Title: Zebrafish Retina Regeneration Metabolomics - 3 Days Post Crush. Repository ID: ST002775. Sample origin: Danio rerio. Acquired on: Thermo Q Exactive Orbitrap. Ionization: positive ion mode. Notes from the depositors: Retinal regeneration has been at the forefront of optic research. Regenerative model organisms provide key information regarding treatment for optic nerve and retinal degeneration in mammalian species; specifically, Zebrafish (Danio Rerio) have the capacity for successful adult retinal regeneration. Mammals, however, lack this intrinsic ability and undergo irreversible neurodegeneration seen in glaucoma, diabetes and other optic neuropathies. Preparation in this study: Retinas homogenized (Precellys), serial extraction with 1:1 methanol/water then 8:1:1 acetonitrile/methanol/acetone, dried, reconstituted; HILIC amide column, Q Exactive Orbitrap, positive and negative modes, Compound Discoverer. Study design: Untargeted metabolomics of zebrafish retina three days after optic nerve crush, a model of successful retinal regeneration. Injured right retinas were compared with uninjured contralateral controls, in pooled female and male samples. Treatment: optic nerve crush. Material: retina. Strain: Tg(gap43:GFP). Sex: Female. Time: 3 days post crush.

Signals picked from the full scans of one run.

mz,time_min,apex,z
258.156,5.65,2.9e5,-
106.087,5.65,2.7e5,-
182.058,5.65,2.6e5,-
156.077,5.65,2.3e5,-
125.986,5.65,2.2e5,-
286.951,5.65,2.2e5,-
323.057,5.66,1.1e6,-
133.105,5.66,7.8e5,-
192.123,5.66,4.1e5,-
211.096,5.66,2.5e5,-
233.149,5.66,1.9e5,-
226.951,5.68,2.1e6,-
135.003,5.68,1.8e6,-
244.079,5.68,1.5e6,-
233.063,5.68,1.1e6,-
204.134,5.68,9.0e5,-
185.960,5.68,8.8e5,-
166.084,5.68,8.2e5,-
285.101,5.68,7.2e5,-
154.084,5.68,4.7e5,-
311.138,5.68,2.8e5,-
160.108,5.68,2.1e5,-
191.147,5.68,2.0e5,-
146.092,5.70,2.8e6,1
74.097,5.70,1.3e6,-
244.111,5.70,8.5e5,-
270.977,5.70,7.2e5,-
344.030,5.72,7.9e5,-
176.139,5.72,6.0e5,-
87.724,5.72,4.7e5,-
781.871,5.72,3.8e5,-
73.089,5.72,2.1e5,-
263.171,5.73,1.6e6,-
325.134,5.73,1.4e6,-
208.055,5.73,1.4e6,-
404.143,5.73,1.0e6,-
423.039,5.73,9.3e5,-
236.168,5.73,7.6e5,-
502.048,5.73,4.7e5,-
96.079,5.73,3.5e5,-
124.097,5.73,2.5e5,-
167.154,5.73,1.9e5,-
355.052,5.75,2.6e6,-
434.061,5.75,9.7e5,-
491.027,5.75,3.9e5,-
87.725,5.75,3.6e5,-
117.369,5.75,2.8e5,-
118.810,5.75,2.7e5,-
87.729,5.75,2.3e5,-
87.722,5.75,1.9e5,-
72.081,5.77,1.7e6,-
179.005,5.77,5.9e5,-
377.034,5.77,5.3e5,-
747.951,5.77,3.5e5,-
769.922,5.77,2.9e5,-
775.433,5.77,2.8e5,-
789.540,5.77,2.3e5,-
85.028,5.77,2.1e5,-
217.104,5.77,1.7e5,-
599.953,5.79,3.5e6,1
162.050,5.79,3.4e6,-
262.165,5.79,3.3e6,1
667.941,5.79,3.0e6,-
108.012,5.79,2.4e6,-
140.065,5.79,2.2e6,-
119.093,5.79,1.7e6,-
146.117,5.79,1.3e6,-
735.928,5.79,1.3e6,1
656.919,5.79,1.1e6,-
814.937,5.79,1.1e6,-
204.116,5.79,9.6e5,-
724.906,5.79,8.2e5,-
639.458,5.79,6.2e5,-
882.924,5.79,5.6e5,-
792.893,5.79,5.2e5,-
893.945,5.79,5.2e5,-
633.947,5.79,4.9e5,-
129.052,5.79,4.6e5,-
276.043,5.79,4.4e5,-
309.046,5.79,4.1e5,-
780.943,5.79,4.1e5,-
669.936,5.79,3.8e5,-
277.113,5.79,3.6e5,-
741.439,5.79,3.4e5,-
950.910,5.79,3.1e5,-
928.867,5.79,3.0e5,-
860.880,5.79,2.9e5,-
445.021,5.79,2.2e5,-
588.932,5.80,3.4e6,1
509.923,5.80,3.0e6,-
150.000,5.80,2.8e6,-
362.926,5.80,2.2e6,-
430.913,5.80,1.8e6,-
157.083,5.80,1.2e6,-
294.939,5.80,1.0e6,-
577.910,5.80,9.6e5,-
803.915,5.80,9.5e5,-
170.985,5.80,9.4e5,-
231.055,5.80,8.8e5,-
239.089,5.80,7.9e5,-
298.025,5.80,7.3e5,-
645.897,5.80,6.4e5,-
170.983,5.80,5.5e5,-
594.442,5.80,5.3e5,-
498.900,5.80,5.0e5,-
871.902,5.80,4.9e5,-
174.014,5.80,4.5e5,-
309.988,5.80,4.3e5,-
560.449,5.80,3.5e5,-
628.436,5.80,3.3e5,-
211.012,5.80,3.1e5,-
707.445,5.80,3.0e5,-
87.726,5.80,2.3e5,-
456.043,5.80,2.2e5,-
205.120,5.82,1.8e6,-
216.022,5.82,1.5e6,-
220.019,5.82,9.1e5,-
242.001,5.82,6.5e5,-
321.202,5.82,4.9e5,-
87.728,5.82,3.8e5,-
171.099,5.82,3.5e5,-
662.429,5.82,3.0e5,-
204.150,5.82,2.7e5,-
307.031,5.84,1.0e6,-
143.048,5.84,6.1e5,-
225.121,5.84,5.8e5,-
127.019,5.84,5.7e5,-
123.042,5.84,5.3e5,-
218.138,5.84,5.3e5,-
205.068,5.84,5.2e5,-
673.451,5.84,4.8e5,-
212.103,5.84,4.6e5,-
680.958,5.84,4.2e5,-
211.069,5.84,4.0e5,-
748.945,5.84,3.1e5,-
167.048,5.84,2.8e5,-
522.014,5.84,2.4e5,-
713.976,5.84,2.0e5,-
87.727,5.84,2.0e5,-
91.866,5.84,1.6e5,-
117.067,5.84,1.5e5,-
610.975,5.86,3.5e6,1
171.113,5.86,3.4e6,1
251.036,5.86,3.0e6,-
678.963,5.86,2.6e6,-
295.000,5.86,2.5e6,-
442.027,5.86,2.5e6,-
746.950,5.86,2.2e6,-
420.015,5.86,1.5e6,-
127.021,5.86,1.4e6,-
441.997,5.86,1.3e6,-
318.978,5.86,1.3e6,-
70.066,5.86,1.3e6,-
657.011,5.86,1.1e6,-
825.959,5.86,1.0e6,-
589.024,5.86,9.8e5,-
757.971,5.86,9.5e5,-
69.034,5.86,8.3e5,-
724.998,5.86,8.3e5,-
273.079,5.86,7.8e5,-
273.018,5.86,7.2e5,-
198.037,5.86,6.8e5,-
375.018,5.86,6.6e5,-
420.076,5.86,6.1e5,-
105.068,5.86,5.8e5,-
804.008,5.86,5.5e5,-
454.027,5.86,5.1e5,-
138.052,5.86,4.6e5,-
792.986,5.86,4.0e5,-
588.993,5.86,4.0e5,-
189.123,5.86,3.9e5,-
156.032,5.86,3.7e5,-
269.068,5.86,3.5e5,-
523.047,5.86,2.8e5,-
441.088,5.86,2.7e5,-
296.996,5.86,2.4e5,-
353.067,5.86,2.2e5,-
85.029,5.87,2.9e6,-
209.073,5.87,2.4e6,-
182.115,5.87,2.1e6,-
294.092,5.87,1.8e6,-
510.015,5.87,1.3e6,-
398.033,5.87,1.1e6,-
431.006,5.87,1.1e6,-
373.101,5.87,8.5e5,-
102.092,5.87,7.4e5,-
645.989,5.87,6.6e5,-
149.003,5.87,5.7e5,-
169.990,5.87,5.5e5,-
180.102,5.87,3.9e5,-
101.060,5.87,3.6e5,-
388.997,5.87,2.6e5,-
317.981,5.87,2.3e5,-
285.079,5.87,2.3e5,-
145.049,5.89,2.1e6,-
341.067,5.89,9.5e5,-
498.993,5.89,9.0e5,-
203.052,5.89,8.5e5,-
296.009,5.89,8.5e5,-
100.112,5.89,6.8e5,-
566.980,5.89,6.4e5,-
351.996,5.89,4.0e5,-
419.984,5.89,3.9e5,-
109.076,5.89,2.6e5,-
84.081,5.89,1.5e5,-
184.094,5.91,1.4e6,-
130.086,5.91,1.3e6,-
239.128,5.91,2.1e5,-
243.134,5.91,1.5e5,-
152.118,5.93,2.6e6,1
229.155,5.93,2.4e6,1
79.022,5.93,2.0e6,-
138.055,5.93,2.0e6,1
144.063,5.93,1.7e6,-
157.097,5.93,1.2e6,-
247.086,5.93,6.1e5,-
160.037,5.93,3.6e5,-
200.068,5.93,2.2e5,-
117.139,5.93,2.1e5,-
87.092,5.93,2.0e5,-
245.161,5.94,3.5e6,1
176.128,5.94,1.8e6,1
244.140,5.94,6.1e5,-
165.991,5.94,2.5e5,-
198.110,5.94,2.4e5,-
302.136,5.94,2.1e5,-
216.084,5.94,2.0e5,-
186.124,5.94,1.9e5,-
239.102,5.94,1.8e5,-
127.123,5.94,1.7e5,-
154.097,5.96,1.3e6,1
247.140,5.96,2.8e5,-
89.108,5.96,2.1e5,-
238.074,5.96,2.0e5,-
317.022,5.96,1.9e5,-
367.150,5.98,1.4e6,1
252.077,5.98,1.2e6,1
230.096,5.98,1.0e6,1
411.113,5.98,3.8e5,-
171.074,5.98,2.8e5,-
227.114,6.00,1.4e6,-
389.132,6.00,9.5e5,1
268.051,6.00,7.1e5,-
196.097,6.00,6.9e5,1
234.108,6.00,2.8e5,-
122.027,6.00,1.5e5,-
265.112,6.01,1.6e6,1
109.076,6.01,1.5e6,-
261.144,6.01,1.1e6,1
175.108,6.01,6.2e5,-
122.071,6.01,5.4e5,-
283.126,6.01,3.6e5,-
197.090,6.01,2.9e5,-
295.129,6.01,1.7e5,-
305.108,6.01,1.5e5,-
168.074,6.01,1.5e5,-
249.034,6.03,6.1e5,-
144.048,6.03,2.0e5,-
224.014,6.03,1.9e5,-
172.106,6.03,1.6e5,-
263.074,6.05,2.2e6,1
272.061,6.05,1.2e6,-
266.054,6.05,7.0e5,-
136.112,6.05,4.2e5,-
303.155,6.05,3.7e5,-
229.095,6.05,3.3e5,-
110.072,6.05,2.9e5,-
279.047,6.05,2.6e5,-
285.167,6.05,1.7e5,-
233.149,6.05,1.7e5,-
182.092,6.05,1.7e5,-
335.095,6.06,2.4e6,1
351.068,6.06,6.1e5,-
146.980,6.06,3.4e5,-
352.161,6.06,2.1e5,-
74.061,6.06,2.0e5,-
242.158,6.06,1.8e5,-
340.692,6.06,1.6e5,-
167.079,6.08,2.2e6,1
269.116,6.08,7.2e5,-
259.129,6.08,6.5e5,-
187.051,6.08,3.6e5,-
172.133,6.08,2.3e5,-
288.289,6.08,1.8e5,-
164.930,6.08,1.5e5,-
144.982,6.10,7.4e5,-
201.016,6.10,6.8e5,-
226.118,6.10,6.3e5,-
304.143,6.10,5.5e5,-
247.129,6.10,4.9e5,-
267.164,6.10,1.9e5,-
269.110,6.10,1.7e5,-
298.097,6.10,1.6e5,-
177.055,6.10,1.6e5,-
406.132,6.10,1.5e5,-
110.027,6.12,2.3e6,-
241.116,6.12,2.1e6,1
109.076,6.12,1.9e6,1
397.165,6.12,1.5e6,1
219.134,6.12,1.2e6,1
153.991,6.12,1.1e6,-
215.114,6.12,1.1e6,-
145.097,6.12,9.3e5,-
222.998,6.12,7.7e5,-
156.077,6.12,7.1e5,-
297.148,6.12,6.8e5,-
282.142,6.12,6.3e5,-
203.139,6.12,5.2e5,-
244.980,6.12,5.1e5,-
268.126,6.12,4.7e5,-
260.160,6.12,4.5e5,-
205.118,6.12,4.5e5,-
267.137,6.12,4.3e5,-
194.102,6.12,4.0e5,-
176.103,6.12,3.6e5,-
246.145,6.12,3.6e5,-
220.118,6.12,3.5e5,-
257.090,6.12,3.3e5,-
165.069,6.12,3.0e5,-
204.111,6.12,2.8e5,-
293.084,6.12,2.6e5,-
342.156,6.12,2.6e5,-
245.149,6.12,2.6e5,-
178.107,6.12,2.5e5,-
158.154,6.12,2.1e5,-
156.063,6.12,1.9e5,-
181.139,6.12,1.8e5,-
176.092,6.12,1.5e5,-
143.081,6.13,3.6e6,-
133.080,6.13,3.2e6,-
157.097,6.13,3.1e6,-
212.103,6.13,2.5e6,-
134.019,6.13,2.1e6,-
237.134,6.13,1.9e6,-
136.022,6.13,1.2e6,-
138.122,6.13,9.3e5,-
152.057,6.13,7.9e5,-
98.024,6.13,6.7e5,-
182.129,6.13,5.3e5,-
127.106,6.13,3.0e5,-
536.194,6.13,2.9e5,-
213.123,6.13,2.8e5,-
166.086,6.13,2.8e5,-
251.185,6.13,2.0e5,-
235.169,6.13,1.8e5,-
122.097,6.15,3.3e6,-
176.040,6.15,1.7e6,-
146.081,6.15,1.3e6,-
172.031,6.15,5.8e5,-
173.081,6.15,4.7e5,-
191.147,6.15,2.9e5,-
132.071,6.17,2.6e6,-
132.085,6.17,2.1e6,-
147.114,6.17,1.8e6,-
155.056,6.17,6.0e5,-
247.165,6.19,4.5e5,-
87.722,6.19,4.0e5,-
87.723,6.19,3.5e5,-
87.079,6.20,3.1e6,-
72.056,6.20,2.7e6,-
115.050,6.20,2.0e6,-
87.056,6.20,1.3e6,-
189.123,6.20,1.1e6,-
88.087,6.20,4.9e5,-
87.718,6.20,4.0e5,-
300.120,6.20,3.5e5,-
301.102,6.20,3.3e5,-
131.229,6.20,3.0e5,-
131.229,6.20,2.9e5,-
158.117,6.22,7.8e5,-
286.125,6.22,6.0e5,-
277.147,6.22,5.5e5,-
87.726,6.22,3.6e5,-
87.721,6.22,2.9e5,-
87.725,6.22,2.3e5,-
547.267,6.24,1.9e6,-
132.094,6.24,1.9e6,-
155.062,6.24,1.8e6,-
678.336,6.24,1.5e6,1
809.405,6.24,1.5e6,-
132.087,6.24,1.2e6,-
367.218,6.24,1.1e6,-
172.133,6.24,7.1e5,-
137.052,6.24,4.2e5,-
789.517,6.24,3.5e5,-
117.139,6.26,2.4e5,-
276.144,6.27,3.1e6,-
187.108,6.27,2.0e6,-
373.120,6.27,1.3e6,-
213.098,6.27,4.6e5,-
150.128,6.27,4.5e5,-
156.113,6.27,3.9e5,-
342.131,6.27,1.7e5,-
329.156,6.29,1.8e6,-
79.022,6.29,1.6e6,-
351.138,6.29,1.4e6,-
446.151,6.29,2.8e5,-
172.106,6.29,1.8e5,-
242.113,6.29,1.8e5,-
119.090,6.29,1.5e5,-
